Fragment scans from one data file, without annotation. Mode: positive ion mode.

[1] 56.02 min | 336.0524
[253.014,100%]
[251.035,32%]
[207.046,20%]
[209.024,15%]
[246.032,12%]
[191.014,12%]
[233.026,12%]
[246.050,9%]
[249.021,9%]
[179.015,8%]
[277.011,7%]
[274.050,5%]
[178.977,4%]

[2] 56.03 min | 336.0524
[253.015,100%]
[251.035,44%]
[209.024,27%]
[207.044,21%]
[246.035,21%]
[191.013,19%]
[179.015,13%]
[233.024,12%]
[249.019,9%]
[277.010,8%]
[202.045,7%]
[178.975,4%]

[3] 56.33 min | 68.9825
[42.035,100%]
[65.965,20%]
[42.292,8%]
[53.748,8%]

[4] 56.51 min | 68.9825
[42.034,100%]
[55.933,23%]
[68.982,5%]

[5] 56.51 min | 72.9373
[72.937,100%]
[55.935,99%]
[45.034,16%]

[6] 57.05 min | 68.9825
[42.034,100%]

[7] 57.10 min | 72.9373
[72.937,100%]
[55.935,94%]
[45.034,13%]

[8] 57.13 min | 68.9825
[65.964,100%]
[41.038,73%]
[53.938,33%]
[65.983,14%]

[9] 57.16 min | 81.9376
[41.038,100%]
[67.041,33%]
[42.040,19%]

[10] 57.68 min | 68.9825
[42.034,100%]

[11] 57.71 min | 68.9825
[41.039,100%]
[42.034,83%]
[52.940,23%]
[41.330,16%]

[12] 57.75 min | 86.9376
[69.933,100%]
[70.942,35%]
[42.966,24%]
[53.939,18%]
[57.932,17%]
[58.939,10%]
[40.971,8%]
[56.049,8%]

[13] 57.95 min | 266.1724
[165.867,100%]
[51.940,69%]
[113.866,68%]
[206.909,63%]
[164.997,62%]
[110.059,47%]
[220.136,46%]
[87.980,41%]
[248.829,12%]
[83.009,5%]

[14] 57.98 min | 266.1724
[266.170,100%]
[250.989,34%]
[58.960,26%]
[150.020,19%]
[234.835,14%]
[189.927,12%]
[159.873,11%]
[247.810,6%]
[175.044,3%]

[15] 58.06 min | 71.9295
[44.050,100%]
[42.034,59%]
[71.929,51%]
[56.049,26%]
[55.957,26%]
[55.056,8%]
[41.029,6%]
[44.015,6%]
[57.203,4%]
[40.090,4%]

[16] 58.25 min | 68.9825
[41.039,100%]
[65.963,11%]
[52.940,9%]

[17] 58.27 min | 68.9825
[42.034,100%]
[49.988,47%]
[41.290,24%]
[41.252,7%]

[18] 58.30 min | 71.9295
[44.050,100%]
[57.058,76%]
[55.958,73%]
[42.034,69%]
[56.051,69%]
[71.929,45%]
[55.935,43%]
[40.255,7%]
[43.950,6%]

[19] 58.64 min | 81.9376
[53.038,100%]
[64.922,33%]
[53.056,13%]

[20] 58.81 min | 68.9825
[42.035,100%]
[41.038,80%]
[41.000,16%]
[52.941,11%]
[68.985,7%]
[42.059,5%]

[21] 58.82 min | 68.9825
[42.034,100%]
[41.003,94%]
[42.043,86%]
[66.942,61%]
[41.038,36%]
[41.020,30%]
[68.983,7%]

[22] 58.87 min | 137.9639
[81.937,100%]
[121.090,15%]
[53.037,13%]
[68.057,6%]
[96.935,5%]

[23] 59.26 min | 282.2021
[171.062,100%]
[282.201,87%]
[250.174,85%]
[57.072,39%]
[237.113,33%]
[172.064,31%]
[85.063,27%]
[148.948,24%]
[255.156,21%]
[238.854,19%]
[220.861,17%]
[147.997,12%]
[250.899,10%]

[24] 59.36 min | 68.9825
[41.039,100%]
[42.035,14%]
[51.940,11%]

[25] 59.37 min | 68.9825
[42.033,100%]
[41.038,82%]
[45.900,56%]
[52.940,13%]

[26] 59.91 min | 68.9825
[42.034,100%]
[41.039,45%]
[40.987,18%]

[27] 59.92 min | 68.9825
[41.039,100%]
[42.034,20%]

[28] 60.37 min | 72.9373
[72.937,100%]
[55.935,98%]
[45.034,11%]
[44.049,5%]
[44.992,4%]

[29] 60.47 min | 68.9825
[41.039,100%]
[41.061,6%]

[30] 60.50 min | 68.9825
[41.039,100%]
[42.034,63%]

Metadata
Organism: Homo sapiens
Mass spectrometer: 6545 Q-TOF LC/MS
Dataset: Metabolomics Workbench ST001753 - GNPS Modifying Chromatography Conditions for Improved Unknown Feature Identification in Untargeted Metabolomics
